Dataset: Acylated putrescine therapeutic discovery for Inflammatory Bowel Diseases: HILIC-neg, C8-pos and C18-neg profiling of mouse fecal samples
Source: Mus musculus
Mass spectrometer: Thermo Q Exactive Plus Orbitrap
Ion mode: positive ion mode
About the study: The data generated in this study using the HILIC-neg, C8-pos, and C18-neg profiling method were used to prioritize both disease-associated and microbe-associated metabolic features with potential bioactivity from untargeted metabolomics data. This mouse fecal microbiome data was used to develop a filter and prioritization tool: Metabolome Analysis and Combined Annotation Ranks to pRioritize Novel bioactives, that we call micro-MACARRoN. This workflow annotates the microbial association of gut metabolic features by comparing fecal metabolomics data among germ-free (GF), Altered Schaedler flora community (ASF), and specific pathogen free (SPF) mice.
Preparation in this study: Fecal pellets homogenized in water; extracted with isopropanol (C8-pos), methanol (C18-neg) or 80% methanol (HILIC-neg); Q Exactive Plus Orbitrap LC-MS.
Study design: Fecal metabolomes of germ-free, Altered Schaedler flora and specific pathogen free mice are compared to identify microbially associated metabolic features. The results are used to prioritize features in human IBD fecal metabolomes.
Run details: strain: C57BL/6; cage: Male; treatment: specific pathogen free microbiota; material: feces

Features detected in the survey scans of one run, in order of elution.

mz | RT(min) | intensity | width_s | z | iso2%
271.081 | 0.69 | 4.6e5 | 4 | - | -
238.107 | 0.69 | 4.6e5 | 9 | - | -
301.155 | 0.69 | 4.4e5 | 4 | - | -
228.123 | 0.69 | 4.3e5 | 10 | - | -
222.112 | 0.69 | 4.3e5 | 7 | - | -
395.228 | 0.69 | 4.2e5 | 4 | - | -
291.170 | 0.69 | 4.1e5 | 4 | - | -
286.176 | 0.69 | 4.1e5 | 4 | - | -
318.181 | 0.69 | 3.8e5 | 3 | - | -
288.192 | 0.69 | 3.7e5 | 3 | - | -
303.170 | 0.69 | 3.6e5 | 4 | - | -
223.108 | 0.69 | 3.6e5 | 8 | - | -
446.261 | 0.69 | 3.6e5 | 3 | - | -
325.139 | 0.69 | 3.6e5 | 5 | - | -
260.128 | 0.69 | 3.5e5 | 3 | - | -
269.132 | 0.69 | 1.7e6 | 3 | - | -
267.170 | 0.69 | 1.5e6 | 5 | - | -
297.144 | 0.69 | 1.5e6 | 4 | - | -
231.170 | 0.69 | 1.4e6 | 3 | - | -
375.191 | 0.69 | 1.2e6 | 3 | 1 | 65
468.244 | 0.69 | 1.1e6 | 3 | 1 | -
432.280 | 0.69 | 1.0e6 | 3 | - | -
476.307 | 0.69 | 1.0e6 | 3 | 1 | -
295.165 | 0.69 | 9.9e5 | 5 | - | -
388.254 | 0.69 | 9.8e5 | 3 | - | -
520.333 | 0.69 | 9.6e5 | 3 | 1 | -
727.350 | 0.69 | 9.5e5 | 2 | 1 | -
362.207 | 0.69 | 9.4e5 | 4 | - | -
340.186 | 0.69 | 9.3e5 | 5 | - | -
260.222 | 0.69 | 8.0e5 | 3 | - | -
606.317 | 0.69 | 7.8e5 | 2 | 1 | -
336.191 | 0.69 | 7.8e5 | 8 | - | -
548.296 | 0.69 | 7.5e5 | 3 | - | -
245.186 | 0.69 | 7.2e5 | 3 | - | -
321.217 | 0.69 | 7.2e5 | 3 | - | -
306.264 | 0.69 | 7.2e5 | 3 | - | -
317.113 | 0.69 | 6.3e5 | 5 | - | -
309.181 | 0.69 | 6.0e5 | 5 | - | -
444.281 | 0.69 | 5.8e5 | 3 | - | -
296.160 | 0.69 | 5.7e5 | 5 | - | -
228.069 | 0.69 | 5.6e5 | 5 | - | -
652.411 | 0.69 | 5.6e5 | 2 | - | -
608.385 | 0.69 | 5.5e5 | 3 | - | -
328.223 | 0.69 | 5.5e5 | 3 | - | -
342.155 | 0.69 | 5.4e5 | 5 | - | -
360.192 | 0.69 | 5.2e5 | 4 | - | -
300.192 | 0.69 | 5.2e5 | 3 | - | -
531.310 | 0.69 | 5.1e5 | 3 | - | -
344.197 | 0.69 | 5.0e5 | 4 | - | -
355.186 | 0.69 | 5.0e5 | 9 | - | -
341.152 | 0.69 | 4.9e5 | 3 | - | -
415.222 | 0.69 | 4.9e5 | 4 | - | -
357.147 | 0.69 | 4.6e5 | 3 | - | -
334.091 | 0.69 | 4.5e5 | 5 | - | -
236.091 | 0.69 | 4.5e5 | 9 | - | -
264.171 | 0.69 | 4.4e5 | 3 | - | -
256.190 | 0.69 | 4.2e5 | 4 | - | -
376.223 | 0.69 | 4.2e5 | 4 | - | -
306.133 | 0.69 | 4.2e5 | 4 | - | -
510.233 | 0.69 | 4.1e5 | 2 | - | -
488.307 | 0.69 | 4.1e5 | 3 | - | -
308.160 | 0.69 | 4.1e5 | 4 | - | -
338.160 | 0.69 | 4.0e5 | 5 | - | -
395.181 | 0.69 | 3.9e5 | 4 | - | -
336.202 | 0.69 | 3.8e5 | 5 | - | -
386.238 | 0.69 | 3.8e5 | 4 | - | -
304.175 | 0.69 | 3.8e5 | 4 | - | -
367.186 | 0.69 | 3.8e5 | 4 | - | -
233.165 | 0.69 | 3.7e5 | 3 | - | -
515.318 | 0.69 | 3.6e5 | 2 | - | -
398.207 | 0.69 | 3.6e5 | 2 | - | -
368.163 | 0.69 | 3.6e5 | 3 | - | -
339.191 | 0.69 | 3.6e5 | 4 | - | -
488.253 | 0.70 | 1.7e6 | 3 | 1 | -
407.229 | 0.70 | 1.7e6 | 4 | 1 | -
493.281 | 0.70 | 1.6e6 | 4 | - | -
415.186 | 0.70 | 1.6e6 | 5 | - | -
533.325 | 0.70 | 1.4e6 | 3 | 1 | -
338.207 | 0.70 | 1.2e6 | 4 | - | -
274.237 | 0.70 | 1.2e6 | 3 | - | -
232.154 | 0.70 | 1.1e6 | 4 | - | -
220.118 | 0.70 | 1.0e6 | 4 | - | -
563.322 | 0.70 | 1.0e6 | 3 | - | -
498.288 | 0.70 | 9.7e5 | 3 | 1 | -
344.228 | 0.70 | 9.6e5 | 3 | - | -
281.149 | 0.70 | 9.3e5 | 9 | - | -
447.237 | 0.70 | 9.3e5 | 3 | 1 | -
292.248 | 0.70 | 9.1e5 | 3 | - | -
335.160 | 0.70 | 9.1e5 | 4 | - | -
350.207 | 0.70 | 8.7e5 | 5 | - | -
239.139 | 0.70 | 8.6e5 | 10 | - | -
339.155 | 0.70 | 8.6e5 | 3 | - | -
442.269 | 0.70 | 8.5e5 | 4 | - | -
441.202 | 0.70 | 8.4e5 | 2 | - | -
258.206 | 0.70 | 8.2e5 | 4 | - | -
394.150 | 0.70 | 8.1e5 | 5 | - | -
443.229 | 0.70 | 7.9e5 | 4 | - | -
320.197 | 0.70 | 7.1e5 | 4 | - | -
270.133 | 0.70 | 7.1e5 | 8 | - | -
307.165 | 0.70 | 6.7e5 | 9 | - | -
520.282 | 0.70 | 6.6e5 | 3 | - | -
265.154 | 0.70 | 6.1e5 | 8 | - | -
462.268 | 0.70 | 6.1e5 | 3 | - | -
293.149 | 0.70 | 6.0e5 | 9 | - | -
414.202 | 0.70 | 5.9e5 | 4 | - | -
392.218 | 0.70 | 5.9e5 | 9 | - | -
364.223 | 0.70 | 5.9e5 | 4 | - | -
364.186 | 0.70 | 5.8e5 | 4 | - | -
351.154 | 0.70 | 5.3e5 | 5 | - | -
357.181 | 0.70 | 5.3e5 | 4 | - | -
251.175 | 0.70 | 5.1e5 | 7 | - | -
399.260 | 0.70 | 4.9e5 | 4 | - | -
349.176 | 0.70 | 4.8e5 | 3 | - | -
541.338 | 0.70 | 4.8e5 | 4 | - | -
519.281 | 0.70 | 4.7e5 | 3 | - | -
288.253 | 0.70 | 4.7e5 | 3 | - | -
590.322 | 0.70 | 4.5e5 | 3 | - | -
366.182 | 0.70 | 4.4e5 | 3 | - | -
329.152 | 0.70 | 4.4e5 | 3 | - | -
251.139 | 0.70 | 4.4e5 | 9 | - | -
434.227 | 0.70 | 4.3e5 | 5 | - | -
377.170 | 0.70 | 4.3e5 | 5 | - | -
366.202 | 0.70 | 4.3e5 | 9 | - | -
348.192 | 0.70 | 4.2e5 | 5 | - | -
285.126 | 0.70 | 4.2e5 | 3 | - | -
369.165 | 0.70 | 4.2e5 | 5 | - | -
336.228 | 0.70 | 4.0e5 | 4 | - | -
296.197 | 0.70 | 4.0e5 | 9 | - | -
301.118 | 0.70 | 4.0e5 | 5 | - | -
283.129 | 0.70 | 3.9e5 | 5 | - | -
229.097 | 0.70 | 3.8e5 | 5 | - | -
357.213 | 0.70 | 3.8e5 | 3 | - | -
252.123 | 0.70 | 3.8e5 | 4 | - | -
323.170 | 0.70 | 3.8e5 | 4 | - | -
235.180 | 0.70 | 3.8e5 | 3 | - | -
435.235 | 0.70 | 3.7e5 | 4 | - | -
568.314 | 0.70 | 3.7e5 | 3 | - | -
446.227 | 0.70 | 3.7e5 | 4 | - | -
327.155 | 0.70 | 3.7e5 | 4 | - | -
684.343 | 0.70 | 3.7e5 | 2 | - | -
289.155 | 0.70 | 3.6e5 | 4 | - | -
346.187 | 0.70 | 3.6e5 | 5 | - | -
474.291 | 0.70 | 3.6e5 | 4 | - | -
453.343 | 0.70 | 3.5e5 | 3 | - | -
390.202 | 0.70 | 3.5e5 | 5 | - | -
605.318 | 0.70 | 3.5e5 | 2 | - | -
541.266 | 0.70 | 1.9e6 | 4 | 1 | -
533.297 | 0.70 | 1.7e6 | 3 | 1 | -
413.170 | 0.70 | 1.4e6 | 5 | - | -
639.323 | 0.70 | 1.0e6 | 3 | 1 | -
480.278 | 0.70 | 9.2e5 | 3 | - | -
591.321 | 0.70 | 8.9e5 | 2 | - | -
571.274 | 0.70 | 8.3e5 | 3 | 1 | -
325.176 | 0.70 | 8.0e5 | 5 | - | -
231.134 | 0.70 | 7.9e5 | 4 | - | -
458.296 | 0.70 | 7.3e5 | 3 | - | -
263.139 | 0.70 | 7.3e5 | 4 | - | -
356.228 | 0.70 | 6.7e5 | 3 | - | -
267.113 | 0.70 | 6.4e5 | 3 | - | -
319.201 | 0.70 | 6.3e5 | 3 | - | -
323.160 | 0.70 | 6.1e5 | 9 | - | -
430.265 | 0.70 | 5.8e5 | 3 | - | -
502.322 | 0.70 | 5.8e5 | 3 | - | -
290.159 | 0.70 | 5.7e5 | 5 | - | -
473.200 | 0.70 | 5.6e5 | 3 | - | -
400.254 | 0.70 | 5.6e5 | 3 | - | -
279.170 | 0.70 | 5.4e5 | 5 | - | -
618.238 | 0.70 | 5.4e5 | 3 | - | -
341.207 | 0.70 | 5.2e5 | 3 | - | -
309.144 | 0.70 | 5.2e5 | 9 | - | -
346.212 | 0.70 | 5.2e5 | 3 | - | -
334.176 | 0.70 | 5.1e5 | 9 | - | -
305.149 | 0.70 | 5.0e5 | 5 | - | -
404.217 | 0.70 | 4.8e5 | 4 | - | -
383.181 | 0.70 | 4.6e5 | 4 | - | -
365.171 | 0.70 | 4.4e5 | 4 | - | -
567.282 | 0.70 | 4.3e5 | 5 | - | -
516.301 | 0.70 | 4.3e5 | 3 | - | -
321.181 | 0.70 | 4.2e5 | 3 | - | -
346.176 | 0.70 | 4.2e5 | 3 | - | -
410.174 | 0.70 | 4.2e5 | 4 | - | -
366.238 | 0.70 | 4.1e5 | 3 | - | -
598.337 | 0.70 | 4.1e5 | 2 | - | -
438.284 | 0.70 | 4.0e5 | 2 | - | -
293.186 | 0.70 | 4.0e5 | 7 | - | -
340.197 | 0.70 | 3.9e5 | 5 | - | -
349.139 | 0.70 | 3.9e5 | 3 | - | -
342.212 | 0.70 | 3.6e5 | 4 | - | -
347.181 | 0.70 | 3.6e5 | 3 | - | -
268.202 | 0.70 | 3.6e5 | 4 | - | -
221.165 | 0.70 | 3.5e5 | 5 | - | -
269.174 | 0.71 | 9.9e5 | 5 | - | -
477.271 | 0.71 | 8.6e5 | 3 | - | -
414.270 | 0.71 | 8.6e5 | 4 | - | -
535.275 | 0.71 | 7.6e5 | 3 | 1 | -
445.232 | 0.71 | 7.5e5 | 3 | - | -
597.288 | 0.71 | 5.5e5 | 3 | - | -
261.123 | 0.71 | 4.7e5 | 4 | - | -
414.234 | 0.71 | 4.2e5 | 4 | - | -
294.133 | 0.71 | 3.9e5 | 5 | - | -
515.284 | 0.71 | 3.6e5 | 4 | - | -
399.191 | 0.71 | 9.0e5 | 4 | - | -
459.260 | 0.71 | 7.0e5 | 6 | - | -
370.243 | 0.71 | 6.6e5 | 4 | - | -
326.160 | 0.71 | 6.4e5 | 5 | - | -
511.255 | 0.71 | 6.4e5 | 4 | - | -
455.190 | 0.71 | 6.0e5 | 2 | - | -
360.166 | 0.71 | 5.9e5 | 9 | - | -
304.137 | 0.71 | 5.0e5 | 5 | - | -
283.107 | 0.71 | 4.1e5 | 4 | - | -
240.069 | 0.71 | 4.1e5 | 3 | - | -
381.212 | 0.71 | 3.9e5 | 4 | - | -
416.192 | 0.71 | 3.7e5 | 3 | - | -
359.228 | 0.71 | 3.5e5 | 3 | - | -
450.234 | 0.72 | 2.1e6 | 3 | 1 | -
472.312 | 0.72 | 6.4e5 | 3 | - | -
499.253 | 0.72 | 4.8e5 | 5 | - | -
348.144 | 0.72 | 4.7e5 | 4 | - | -
412.236 | 0.72 | 4.5e5 | 3 | - | -
309.191 | 0.72 | 4.2e5 | 4 | - | -
516.337 | 0.72 | 4.1e5 | 3 | - | -
407.193 | 0.72 | 3.5e5 | 6 | - | -
341.171 | 0.72 | 8.6e5 | 6 | - | -
591.300 | 0.72 | 3.6e5 | 4 | - | -
265.164 | 0.73 | 9.0e5 | 4 | - | -
666.333 | 0.73 | 5.5e5 | 3 | - | -
585.291 | 0.73 | 5.3e5 | 5 | - | -
555.279 | 0.73 | 4.9e5 | 6 | - | -
235.107 | 0.73 | 3.6e5 | 5 | - | -
489.307 | 0.73 | 1.1e6 | 3 | 1 | -
643.294 | 0.73 | 9.5e5 | 3 | 1 | -
603.302 | 0.73 | 7.0e5 | 3 | - | -
428.285 | 0.73 | 6.9e5 | 3 | - | -
625.284 | 0.73 | 3.8e5 | 3 | 1 | -
274.127 | 0.73 | 5.6e5 | 5 | - | -
287.146 | 0.74 | 9.6e5 | 4 | - | -
367.209 | 0.74 | 5.0e5 | 4 | - | -
486.327 | 0.74 | 4.7e5 | 3 | - | -
384.259 | 0.74 | 4.2e5 | 3 | - | -
530.354 | 0.74 | 4.1e5 | 3 | - | -
511.289 | 0.74 | 6.0e5 | 3 | 1 | -
325.155 | 0.74 | 3.7e5 | 5 | - | -
230.042 | 0.75 | 2.1e6 | 6 | 1 | -
345.189 | 0.75 | 1.2e6 | 3 | - | -
437.169 | 0.75 | 5.6e5 | 6 | - | -
403.230 | 0.75 | 3.9e5 | 2 | - | -
340.233 | 0.75 | 1.0e6 | 3 | - | -
406.132 | 0.75 | 4.8e5 | 4 | - | -
398.275 | 0.76 | 1.7e6 | 2 | 1 | -
311.121 | 0.76 | 1.2e6 | 5 | - | -
437.126 | 0.76 | 1.2e6 | 6 | - | -
381.248 | 0.76 | 4.9e5 | 3 | - | -
251.125 | 0.76 | 3.7e5 | 4 | - | -
244.079 | 0.76 | 1.9e6 | 5 | 1 | -
261.094 | 0.76 | 4.7e5 | 5 | - | -
365.105 | 0.76 | 4.6e5 | 5 | - | -
293.063 | 0.76 | 4.5e5 | 5 | - | -
295.105 | 0.77 | 5.9e5 | 7 | 1 | -
237.084 | 0.77 | 4.2e5 | 5 | - | -
333.115 | 0.77 | 3.5e5 | 5 | - | -
416.134 | 0.84 | 4.5e5 | 19 | 1 | -
449.153 | 0.94 | 9.0e5 | 145 | 1 | 2
417.201 | 2.19 | 1.5e6 | 9 | 1 | -
440.187 | 2.21 | 5.8e5 | 8 | 1 | -
278.232 | 2.46 | 5.5e5 | 27 | - | -
439.162 | 2.54 | 4.5e5 | 6 | 1 | 9
459.259 | 2.55 | 5.2e5 | 6 | 1 | -
237.074 | 2.73 | 8.9e5 | 158 | - | -
473.239 | 2.76 | 7.1e5 | 4 | 1 | 4
443.228 | 2.77 | 1.0e6 | 5 | 1 | -
385.212 | 2.78 | 2.0e6 | 6 | 1 | 3
407.194 | 2.78 | 1.0e6 | 6 | 1 | -
273.123 | 2.79 | 1.7e6 | 13 | - | -
295.105 | 2.79 | 2.0e6 | 13 | 1 | 2
447.237 | 2.83 | 5.0e5 | 7 | 1 | -
452.192 | 2.83 | 4.7e5 | 7 | - | -
238.067 | 2.83 | 3.8e5 | 158 | - | -
265.164 | 2.85 | 5.4e5 | 11 | - | -
445.233 | 2.85 | 5.8e5 | 5 | 1 | -
287.146 | 2.86 | 3.7e5 | 12 | 1 | -
437.170 | 2.92 | 3.5e5 | 3 | 1 | -
243.087 | 2.94 | 6.7e5 | 6 | 1 | -
265.069 | 2.94 | 4.6e5 | 6 | - | -
639.323 | 2.98 | 4.6e5 | 8 | 1 | -
306.264 | 2.99 | 4.6e5 | 5 | - | -
533.297 | 3.00 | 6.0e5 | 9 | - | -
628.299 | 3.00 | 1.1e6 | 4 | - | -
606.317 | 3.00 | 6.2e5 | 4 | 1 | 9
255.112 | 3.02 | 4.2e5 | 5 | - | -
629.302 | 3.02 | 4.1e5 | 4 | - | -
535.276 | 3.02 | 5.3e5 | 7 | 1 | -
433.173 | 3.02 | 4.2e5 | 3 | 1 | -
463.184 | 3.03 | 1.6e6 | 4 | 1 | 7
441.202 | 3.04 | 9.3e5 | 4 | 1 | -
347.136 | 3.06 | 1.5e6 | 4 | - | -
598.335 | 3.07 | 5.6e5 | 5 | 1 | 8
549.292 | 3.07 | 1.4e6 | 6 | - | -
468.244 | 3.09 | 9.8e5 | 3 | 1 | 5
473.199 | 3.09 | 4.2e5 | 3 | 1 | -
370.243 | 3.09 | 7.0e5 | 6 | 1 | -
341.171 | 3.10 | 1.5e6 | 5 | 1 | 4
568.313 | 3.10 | 4.2e5 | 4 | 1 | -
511.255 | 3.11 | 1.2e6 | 4 | 1 | 6
612.304 | 3.11 | 1.2e6 | 3 | 1 | 9
590.322 | 3.11 | 6.9e5 | 4 | 1 | -
506.282 | 3.11 | 6.5e5 | 5 | 1 | -
488.252 | 3.12 | 1.7e6 | 5 | 1 | 3
572.273 | 3.15 | 9.0e5 | 4 | 1 | 7
414.270 | 3.15 | 8.2e5 | 6 | 1 | -
550.293 | 3.15 | 5.7e5 | 9 | 1 | 7
334.186 | 3.16 | 6.0e5 | 6 | 1 | -
410.253 | 3.17 | 4.5e5 | 3 | 1 | -
477.271 | 3.18 | 7.5e5 | 4 | 1 | -
227.125 | 3.18 | 3.5e5 | 6 | - | -
309.160 | 3.20 | 1.5e6 | 3 | 1 | -
331.141 | 3.20 | 5.2e5 | 4 | 1 | -
309.087 | 3.20 | 4.6e5 | 4 | 1 | -
458.296 | 3.21 | 6.7e5 | 5 | 1 | -
567.281 | 3.21 | 4.1e5 | 16 | - | -
348.144 | 3.22 | 1.3e6 | 3 | 1 | 4
591.320 | 3.22 | 3.6e5 | 3 | 1 | -
345.188 | 3.23 | 1.3e6 | 6 | 1 | -
593.333 | 3.24 | 1.9e6 | 3 | 1 | -
502.322 | 3.24 | 4.1e5 | 5 | 1 | -
398.239 | 3.25 | 5.3e5 | 5 | 1 | -
321.110 | 3.26 | 1.1e6 | 3 | 1 | -
531.310 | 3.26 | 7.8e5 | 3 | 1 | -
299.128 | 3.26 | 6.4e5 | 3 | 1 | -
367.210 | 3.26 | 5.6e5 | 16 | - | -
316.154 | 3.26 | 4.1e5 | 3 | 1 | -
625.284 | 3.26 | 3.5e5 | 5 | - | -
643.295 | 3.27 | 4.6e5 | 3 | 1 | -
621.313 | 3.27 | 1.6e6 | 4 | 1 | 8
354.137 | 3.28 | 5.7e5 | 3 | 1 | -
442.265 | 3.28 | 4.0e5 | 4 | 1 | -
277.128 | 3.28 | 3.5e5 | 5 | - | -
433.206 | 3.29 | 4.1e5 | 3 | 1 | -
507.273 | 3.29 | 3.7e5 | 3 | - | -
384.259 | 3.29 | 1.3e6 | 5 | 1 | -
455.189 | 3.29 | 7.5e5 | 3 | 1 | -
367.232 | 3.29 | 4.4e5 | 5 | - | -
591.301 | 3.29 | 4.4e5 | 3 | 1 | -
491.260 | 3.29 | 3.7e5 | 3 | 1 | -
254.172 | 3.30 | 5.5e5 | 5 | 1 | -
252.157 | 3.31 | 5.1e5 | 10 | - | -
563.321 | 3.32 | 2.0e6 | 4 | 1 | 3
268.188 | 3.32 | 5.6e5 | 12 | 1 | -
546.294 | 3.32 | 4.1e5 | 4 | 1 | -
428.285 | 3.33 | 1.6e6 | 5 | 1 | 3
684.344 | 3.35 | 5.8e5 | 3 | 1 | -
547.347 | 3.36 | 6.2e5 | 4 | 1 | -
704.350 | 3.36 | 5.0e5 | 4 | 1 | -
472.312 | 3.36 | 1.4e6 | 4 | 1 | 4
385.175 | 3.36 | 3.9e5 | 3 | - | -
567.318 | 3.37 | 1.3e6 | 4 | 1 | -
561.291 | 3.37 | 6.7e5 | 4 | 1 | -
412.254 | 3.37 | 4.2e5 | 6 | - | -
686.339 | 3.38 | 4.0e5 | 3 | 1 | -
458.228 | 3.39 | 3.8e5 | 4 | 1 | -
516.338 | 3.40 | 9.3e5 | 3 | 1 | -
547.312 | 3.40 | 8.7e5 | 4 | 1 | -
563.247 | 3.41 | 1.5e6 | 3 | 1 | -
595.273 | 3.41 | 6.2e5 | 3 | 1 | -
369.225 | 3.41 | 5.4e5 | 7 | 1 | -
560.364 | 3.41 | 4.7e5 | 4 | 1 | -
569.295 | 3.41 | 3.5e5 | 4 | 1 | -
607.273 | 3.42 | 2.0e6 | 6 | - | -
573.291 | 3.42 | 1.6e6 | 3 | 1 | -
662.201 | 3.42 | 4.3e5 | 4 | - | -
603.302 | 3.42 | 2.1e6 | 3 | 1 | 8
630.308 | 3.42 | 8.3e5 | 2 | 2 | -
480.278 | 3.43 | 1.8e6 | 5 | 1 | -
625.284 | 3.43 | 1.1e6 | 2 | 1 | 12
462.268 | 3.43 | 1.0e6 | 3 | 1 | -
651.229 | 3.43 | 6.8e5 | 3 | 1 | -
520.270 | 3.43 | 5.0e5 | 4 | - | -
596.255 | 3.43 | 4.6e5 | 3 | - | -
610.371 | 3.43 | 4.4e5 | 3 | 1 | -
561.327 | 3.43 | 9.3e5 | 2 | 1 | -
456.281 | 3.43 | 6.8e5 | 4 | 1 | -
579.279 | 3.43 | 3.7e5 | 4 | 1 | -
651.359 | 3.44 | 7.9e5 | 6 | 1 | -
414.194 | 3.44 | 5.0e5 | 3 | 1 | -
583.310 | 3.44 | 3.5e5 | 3 | - | -
557.297 | 3.44 | 9.9e5 | 3 | 1 | -
542.251 | 3.44 | 5.9e5 | 3 | 1 | -
656.184 | 3.44 | 4.9e5 | 4 | 1 | -
511.255 | 3.45 | 2.0e6 | 3 | 1 | 6
596.344 | 3.45 | 1.0e6 | 3 | 1 | -
553.338 | 3.45 | 9.2e5 | 6 | 1 | -
533.237 | 3.45 | 5.5e5 | 3 | 1 | -
580.349 | 3.45 | 4.7e5 | 3 | 1 | -
525.270 | 3.46 | 4.5e5 | 6 | - | -
438.285 | 3.46 | 1.6e6 | 3 | - | -
252.157 | 3.46 | 1.3e6 | 3 | 1 | -
230.175 | 3.46 | 5.1e5 | 3 | - | -
608.277 | 3.47 | 6.6e5 | 5 | - | -
565.263 | 3.47 | 7.4e5 | 3 | 1 | -
621.363 | 3.47 | 5.7e5 | 3 | 1 | -
539.286 | 3.48 | 7.9e5 | 4 | 1 | 19
